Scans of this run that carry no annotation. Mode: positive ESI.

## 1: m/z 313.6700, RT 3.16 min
86.0877	19
88.0345	17
116.0653	100
169.0215	14
178.0590	77
205.0719	18
206.0452	32
257.0284	16
273.1314	91
301.1276	44

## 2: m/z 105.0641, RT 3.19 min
79.0477	10
103.0476	12
105.0652	100

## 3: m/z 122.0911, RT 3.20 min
79.0483	10
105.0624	100
106.0668	4
122.0928	34

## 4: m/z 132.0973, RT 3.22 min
86.0894	100
98.9980	10
111.0265	12
113.9581	17
115.9381	11
120.0187	8
132.0940	8

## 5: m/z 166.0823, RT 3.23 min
84.9515	9
91.0491	3
120.0746	100
121.0785	9
124.0862	3
131.0830	4
139.1189	5
143.9914	5
152.0607	3
162.0027	5

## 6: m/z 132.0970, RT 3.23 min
76.0307	11
86.0886	100
88.0270	15
90.0472	8
98.9699	11
100.9343	12
132.1010	10

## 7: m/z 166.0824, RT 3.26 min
82.0585	34
96.0741	13
96.0974	7
109.0850	6
111.1111	21
120.0750	100
121.0795	9
138.1220	52
139.1246	15
149.0512	7

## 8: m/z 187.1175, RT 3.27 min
99.0080	10
99.0355	7
110.0725	13
123.1110	9
138.0612	9
157.0699	8
170.0710	13
180.0909	11
184.0869	7
187.1172	100

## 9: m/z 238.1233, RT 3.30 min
109.0611	9
126.0332	9
133.0907	11
135.9160	11
157.0866	9
186.9838	9
206.0952	12
223.0978	11
232.9741	12
238.1258	100

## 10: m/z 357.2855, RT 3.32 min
97.0547	11
112.0819	16
114.0919	11
175.1148	24
231.9979	10
252.0922	10
289.1051	13
298.1530	10
346.0923	13
357.2870	100

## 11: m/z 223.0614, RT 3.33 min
139.0320	23
142.9750	27
147.0256	24
151.0182	26
190.9976	81
207.0221	32
207.1441	33
209.0139	72
210.0088	38
223.0646	100

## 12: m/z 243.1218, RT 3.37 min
95.0791	9
109.0972	10
113.0540	100
114.0581	13
133.1006	10
146.0366	9
160.1085	11
184.1747	8
201.0104	8
233.0428	8

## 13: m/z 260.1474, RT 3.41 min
92.9764	10
93.0285	10
95.0462	9
102.0487	14
107.0433	11
113.0536	100
139.8785	10
156.0270	11
218.9009	13
219.1108	9

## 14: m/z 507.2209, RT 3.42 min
150.8985	7
160.0329	7
165.0926	10
166.0553	7
211.0833	9
265.1020	100
266.1086	13
269.0580	6
289.1109	7
347.1004	8

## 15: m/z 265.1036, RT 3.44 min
84.0311	8
142.0189	5
250.1122	7
265.1066	100

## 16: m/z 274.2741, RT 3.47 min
86.0516	10
145.0139	8
149.1314	9
191.0642	10
228.1639	8
254.2466	20
255.0907	8
255.2520	23
272.2582	8
274.2702	100

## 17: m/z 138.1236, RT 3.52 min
81.0570	8
84.0715	11
96.0650	8
109.0895	26
110.0539	13
110.0882	37
112.0044	12
138.1229	100

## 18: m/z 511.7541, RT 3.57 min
109.1030	23
119.0789	25
162.1379	17
182.1115	17
279.0366	19
280.0609	40
391.0047	24
500.2487	100
500.7393	58
509.2368	23

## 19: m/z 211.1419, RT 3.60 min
86.0896	13
98.0509	9
115.0891	5
127.0814	7
144.0346	5
153.0609	12
154.0629	6
190.0029	4
193.1603	6
211.1413	100

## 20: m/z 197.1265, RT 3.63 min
74.9239	4
86.0624	5
91.0449	5
100.0716	5
111.0341	4
126.0696	5
136.9203	4
141.1313	11
169.1346	4
197.1254	100

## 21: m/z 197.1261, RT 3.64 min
98.0535	9
123.0796	5
124.1058	17
141.1366	7
154.0655	12
156.0927	4
168.1691	5
169.1186	9
178.0623	5
197.1249	100

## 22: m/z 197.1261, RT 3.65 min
98.0544	6
100.0724	4
103.0560	3
120.0748	6
124.1081	6
153.0285	3
169.1030	3
169.1312	13
175.0471	4
197.1261	100

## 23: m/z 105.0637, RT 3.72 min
91.5054	9
105.0632	100

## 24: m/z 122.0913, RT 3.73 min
79.0083	5
79.0464	8
94.0213	6
95.0770	7
98.0130	7
105.0639	100
106.0652	8
108.0220	7
122.0904	29

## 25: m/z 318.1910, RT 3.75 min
113.0536	100
114.0555	8
150.8954	8
172.9543	10
179.0628	9
186.9339	9
277.1028	9
282.1393	11
287.0861	12
303.0973	8

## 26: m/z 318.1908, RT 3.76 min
97.0949	8
113.0545	100
135.0866	9
159.9920	6
160.9494	7
215.1315	8
228.0375	10
246.0720	14
271.0133	10
285.0188	8

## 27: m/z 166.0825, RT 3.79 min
84.9534	10
104.0314	4
120.0748	100
121.0764	5
125.9912	4
131.0436	5
153.0579	3
166.0833	24

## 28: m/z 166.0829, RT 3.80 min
84.9515	6
103.0481	4
120.0762	100
120.1302	4
121.0770	14
125.9832	8
139.1204	5
142.0191	4
166.0841	26

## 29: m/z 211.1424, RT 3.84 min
86.0895	26
87.0935	5
95.0785	4
98.0508	5
114.0835	10
154.0675	7
163.0651	5
171.0024	5
183.1455	7
211.1408	100

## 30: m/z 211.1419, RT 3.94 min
81.0245	6
86.0894	13
88.9448	4
98.0516	4
114.0857	4
138.1212	11
154.0681	13
154.0883	5
155.0690	4
211.1411	100

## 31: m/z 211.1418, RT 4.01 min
84.9509	5
86.0901	24
98.0476	4
114.0876	4
121.0302	5
154.0709	4
155.0752	6
183.1478	11
198.0811	5
211.1412	100

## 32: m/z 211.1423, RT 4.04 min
86.0889	24
98.0545	9
115.0455	5
115.0799	6
138.1205	8
150.0589	5
154.0690	10
155.0798	6
206.0526	7
211.1409	100

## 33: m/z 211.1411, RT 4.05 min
86.0903	10
87.0922	5
114.0840	9
138.1239	3
154.0150	4
154.0675	10
161.0014	6
178.0601	5
183.1319	6
211.1410	100

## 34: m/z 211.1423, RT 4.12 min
81.0275	5
86.0894	21
114.0855	11
143.0011	4
168.0824	5
183.1480	9
184.1482	6
189.0415	4
190.9316	7
211.1400	100

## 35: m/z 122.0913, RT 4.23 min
79.0452	3
94.0663	6
99.9371	3
103.0436	3
105.0637	100
106.0671	13
113.9584	3
122.0902	26

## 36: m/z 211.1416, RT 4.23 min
86.0902	10
99.0779	6
105.0237	6
124.0414	5
138.1238	14
154.0763	9
155.1412	6
165.0418	5
192.9974	6
211.1399	100

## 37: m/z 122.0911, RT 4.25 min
79.0467	6
105.0641	100
106.0659	13
107.0729	11
122.0942	25

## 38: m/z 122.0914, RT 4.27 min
79.0467	10
103.0472	24
105.0631	100
106.0669	11
122.0920	45

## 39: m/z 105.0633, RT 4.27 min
95.0442	12
103.0398	8
105.0625	100

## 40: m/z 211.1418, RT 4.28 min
85.0209	3
86.0889	17
114.0853	8
136.1173	3
138.1127	3
149.9332	3
150.9696	3
154.0731	13
193.0616	3
211.1432	100

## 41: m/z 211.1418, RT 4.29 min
78.0230	5
83.0765	7
86.0888	18
98.0530	12
121.0014	6
161.9894	6
164.0699	6
166.0561	5
167.1511	5
211.1439	100

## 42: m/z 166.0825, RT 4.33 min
84.9503	12
102.9658	3
103.0480	9
120.0750	100
121.0797	8
149.0539	8
166.0804	33

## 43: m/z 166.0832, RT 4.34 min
82.0330	4
84.9518	19
102.0371	4
120.0746	100
121.0765	10
125.9808	5
131.0412	8
166.0823	15

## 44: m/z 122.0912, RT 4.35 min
79.0462	11
95.0392	7
99.9422	4
105.0361	4
105.0629	100
106.9525	5
122.0910	22

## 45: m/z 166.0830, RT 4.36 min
80.0380	4
84.9522	20
102.9616	8
120.0746	100
121.0771	5
125.9825	7
142.9764	5
143.9908	4
162.0042	6
166.0799	22

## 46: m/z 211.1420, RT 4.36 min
86.0875	26
86.9543	5
98.0521	16
99.0523	5
138.1218	8
154.0782	7
171.0166	6
194.1107	7
202.0041	5
211.1405	100

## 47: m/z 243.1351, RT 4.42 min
141.1282	16
143.1114	14
154.0203	10
183.0361	14
196.0029	21
206.0222	12
227.0803	10
227.1970	14
232.9936	12
243.1335	100

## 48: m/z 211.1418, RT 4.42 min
86.0887	13
98.0486	10
125.0612	6
138.1233	5
154.0697	5
155.0720	4
183.1503	6
184.0060	4
192.1390	5
211.1426	100

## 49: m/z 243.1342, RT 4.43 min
84.9516	5
99.0414	8
120.0751	5
124.1104	6
125.0271	5
130.0773	5
131.0504	8
213.0818	5
233.0340	5
243.1323	100

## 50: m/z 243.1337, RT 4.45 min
83.0139	15
83.0722	12
105.0201	11
160.9855	13
164.1003	19
197.0092	21
197.1274	24
198.1472	11
217.1337	13
243.1331	100

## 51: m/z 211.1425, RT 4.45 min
86.0858	9
95.0437	6
96.0797	6
98.0531	18
138.1252	12
154.0740	6
156.1292	6
165.0998	10
205.9921	6
211.1413	100

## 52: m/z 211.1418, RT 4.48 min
86.0883	19
114.0868	6
127.0800	5
138.1215	7
154.0675	17
154.0917	4
162.0485	5
177.1017	7
183.1487	5
211.1404	100

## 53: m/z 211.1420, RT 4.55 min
86.0879	17
98.0532	7
134.0579	6
138.1222	10
145.0645	5
152.0610	6
153.9815	7
154.0693	7
155.0333	6
211.1430	100

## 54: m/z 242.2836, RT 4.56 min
126.0731	9
154.0627	11
161.0216	9
168.0742	17
195.1092	10
208.1357	14
229.0532	11
235.9436	9
240.2513	11
242.2806	100

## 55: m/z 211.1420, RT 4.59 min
86.0908	16
114.0843	11
128.0667	4
154.0709	4
165.0575	5
170.9638	8
183.1440	16
188.9661	5
207.9610	6
211.1408	100

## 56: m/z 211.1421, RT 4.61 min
86.0888	9
87.0902	4
98.0568	11
139.1242	3
146.9946	3
154.0678	3
164.1030	4
183.1501	5
194.1108	4
211.1413	100

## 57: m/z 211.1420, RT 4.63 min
86.0887	23
97.0574	4
98.0510	7
106.9581	3
114.0841	4
154.0661	3
184.1250	4
185.0767	4
193.1421	4
211.1417	100

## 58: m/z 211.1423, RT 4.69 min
84.9530	5
97.9892	5
149.9382	5
168.0249	7
173.9959	6
174.0223	5
177.0320	7
183.1507	14
194.1099	10
211.1416	100

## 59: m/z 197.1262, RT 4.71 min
79.9582	17
115.9532	5
124.1087	10
149.0013	5
150.0952	5
154.0692	21
169.1166	3
169.1342	12
193.0456	5
197.1266	100

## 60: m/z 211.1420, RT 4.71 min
86.0906	18
98.0544	11
108.0725	6
137.0623	6
151.1320	9
154.0730	7
155.1565	6
189.1467	9
206.0209	8
211.1430	100

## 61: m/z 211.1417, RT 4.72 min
86.0738	3
86.0887	11
98.0548	9
114.0837	5
138.1210	3
154.0679	9
155.0748	6
168.9538	3
183.1327	4
211.1425	100

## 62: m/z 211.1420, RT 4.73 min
86.0914	7
154.0544	4
154.0723	20
168.1332	4
183.1445	9
184.9977	5
186.1689	4
195.9940	6
209.1239	5
211.1412	100

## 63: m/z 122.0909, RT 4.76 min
95.0006	4
98.0033	3
103.0495	4
105.0634	100
106.0670	11
122.0916	30

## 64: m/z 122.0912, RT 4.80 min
79.0463	8
98.0020	6
105.0642	100
106.0651	11
122.0908	29

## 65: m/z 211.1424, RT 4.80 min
86.0857	8
98.0550	17
99.0584	5
109.0956	6
114.0870	8
127.0915	6
138.1252	10
168.1382	6
183.1472	9
211.1411	100

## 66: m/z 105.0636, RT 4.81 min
79.0480	4
103.0452	15
105.0638	100

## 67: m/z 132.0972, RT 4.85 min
86.0896	100
93.0094	5
97.9878	17
106.0089	19
109.0098	10
132.0983	15

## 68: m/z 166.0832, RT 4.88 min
84.9526	32
102.9658	8
103.0474	8
104.0502	8
107.0465	10
109.0232	10
120.0745	100
121.0296	7
125.9810	22
152.0581	9

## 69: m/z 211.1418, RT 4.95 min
86.0904	14
98.0548	9
148.9865	4
153.1614	5
177.1591	5
180.0901	6
183.1482	11
184.9292	5
187.9960	6
211.1411	100

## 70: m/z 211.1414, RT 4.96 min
86.0900	14
98.0547	7
108.0615	4
114.0836	3
137.0644	3
138.1255	5
154.0686	8
155.1571	3
183.1446	4
211.1432	100

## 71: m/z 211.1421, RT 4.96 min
84.9527	4
86.0885	17
97.0572	3
98.0543	3
125.9950	4
138.1199	5
168.0473	3
173.0485	4
183.1280	3
211.1425	100

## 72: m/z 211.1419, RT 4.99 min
86.0903	11
138.0578	4
138.1182	4
140.1370	7
166.1271	6
168.9479	5
171.9855	6
183.1082	4
183.1472	5
211.1430	100

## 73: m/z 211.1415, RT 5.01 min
86.0892	20
96.9174	3
98.0520	7
105.0237	3
109.0696	3
128.0814	3
128.9863	3
154.0691	13
183.1461	5
211.1413	100

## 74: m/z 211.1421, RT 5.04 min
86.0908	16
95.0819	6
98.0499	7
98.0910	4
138.1182	6
152.9677	4
182.8833	4
183.1485	15
184.1469	5
211.1419	100

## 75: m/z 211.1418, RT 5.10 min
98.0593	5
114.0849	10
125.9816	5
138.1256	15
159.0695	6
183.1401	7
189.0052	5
194.1387	6
200.0426	6
211.1416	100

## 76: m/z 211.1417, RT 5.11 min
86.0543	7
86.0901	14
98.0558	26
145.0370	7
151.0584	6
155.1490	6
167.0054	8
183.1396	6
185.1607	10
211.1417	100

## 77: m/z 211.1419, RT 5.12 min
86.0901	13
98.0545	7
125.0570	9
138.1169	10
139.1218	6
141.0984	5
154.0754	6
155.1391	9
183.8509	5
211.1405	100

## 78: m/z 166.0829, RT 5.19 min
77.0323	9
79.0441	6
84.9554	10
103.0475	12
107.0432	12
119.1172	8
120.0743	100
121.0766	18
139.1182	12
166.0811	16

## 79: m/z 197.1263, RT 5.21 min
84.0742	4
98.0533	5
120.0775	5
124.1079	5
139.9614	4
141.1336	14
150.9625	5
169.1332	5
190.9511	4
197.1248	100

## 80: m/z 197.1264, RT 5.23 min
83.0748	6
84.0740	5
98.0535	16
120.0753	7
127.0325	7
132.9288	5
141.1317	10
145.0472	6
149.9376	5
197.1265	100

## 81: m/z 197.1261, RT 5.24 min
75.0212	5
98.0348	4
120.0742	12
124.1074	7
141.1322	4
154.0733	5
155.0078	5
169.1291	12
172.9471	5
197.1246	100

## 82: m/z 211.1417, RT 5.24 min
86.0855	5
98.0542	5
130.9965	5
150.0624	6
173.0237	7
175.9531	7
183.1437	6
186.9803	7
191.0664	7
211.1418	100

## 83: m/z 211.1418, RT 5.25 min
76.8990	5
86.0882	11
97.0957	6
98.0519	10
152.0345	6
155.1456	5
173.9393	5
183.1453	4
184.1502	5
211.1432	100

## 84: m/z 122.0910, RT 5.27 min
79.0465	6
103.0489	5
105.0641	100
105.0986	6
122.0930	32

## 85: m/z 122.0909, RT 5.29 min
98.0237	6
103.0459	5
105.0626	100
106.0654	12
107.0113	15
122.0882	15

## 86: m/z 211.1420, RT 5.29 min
86.0907	13
98.0542	14
100.0698	5
114.0875	8
118.9988	6
138.1239	4
139.1391	7
158.9904	4
183.1458	11
211.1406	100

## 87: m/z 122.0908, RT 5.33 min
104.9542	8
105.0638	100
106.0666	32
107.0116	11
122.0903	16

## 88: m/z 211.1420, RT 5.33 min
74.9255	5
86.0892	14
98.0538	6
101.0944	10
113.0281	6
166.1184	6
177.0223	8
183.1478	6
190.9573	5
211.1416	100

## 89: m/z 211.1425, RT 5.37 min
86.0873	23
114.0860	7
135.9601	5
138.1212	7
149.0094	7
150.9973	6
154.0563	6
155.1508	9
167.0136	11
211.1414	100

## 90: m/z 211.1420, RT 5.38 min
86.0884	12
98.0518	5
138.1277	6
183.1464	3
207.0311	10
211.1431	100

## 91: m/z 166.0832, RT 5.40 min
74.9239	7
84.9521	28
102.9626	31
120.0774	100
120.9730	10
121.9646	5
139.1130	9
149.0533	22
162.0065	13
166.0804	20

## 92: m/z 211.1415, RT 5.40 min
86.0884	11
111.0388	9
123.9991	11
129.9537	12
138.1382	7
154.0714	10
167.1219	7
168.0388	8
202.0559	8
211.1442	100

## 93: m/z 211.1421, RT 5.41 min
86.0898	15
87.0893	6
98.0580	14
130.9982	6
138.1229	5
142.0177	6
182.1063	7
188.0147	6
197.0686	5
211.1426	100

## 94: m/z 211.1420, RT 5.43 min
86.0900	10
114.0847	7
126.9963	7
135.1115	5
149.1375	6
154.0664	15
175.1139	6
177.1022	6
183.1427	9
211.1423	100

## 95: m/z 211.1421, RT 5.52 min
111.0145	3
127.0801	4
154.0709	15
183.1491	4
189.1292	7
211.1404	100

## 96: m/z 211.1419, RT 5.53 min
86.0896	10
98.0538	8
149.9176	4
154.0706	12
155.1563	5
165.0275	6
183.1449	13
184.1544	5
189.0020	4
211.1416	100

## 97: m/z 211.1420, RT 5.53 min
84.9516	3
86.0886	22
114.0892	4
138.1189	7
140.1099	3
151.0332	4
153.0580	3
166.1101	4
183.1417	5
211.1424	100

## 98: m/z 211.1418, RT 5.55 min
86.0856	10
98.0524	5
114.0845	12
117.9466	4
126.9833	5
140.1474	4
149.0082	5
164.0269	4
193.1163	6
211.1425	100

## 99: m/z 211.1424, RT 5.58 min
83.0436	5
86.0887	19
98.0537	8
137.1707	7
151.0286	5
154.0692	9
180.0761	5
183.1470	11
184.1501	10
211.1416	100

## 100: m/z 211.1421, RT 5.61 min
86.0900	20
99.0638	5
138.1223	6
150.0653	4
153.0646	3
155.0657	3
155.1497	7
173.9644	5
207.0526	4
211.1406	100

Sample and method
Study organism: Homo sapiens
MS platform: maXis
Sample: strain: Staphylococcus epidermidis NIHLM008; medium: tryptic soy broth; extract: SPE, 100% methanol elution; material: culture supernatant; method: C18 reverse phase, positive ESI, maXis Impact HD; setting: aerobic
Data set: HMP cultures full set
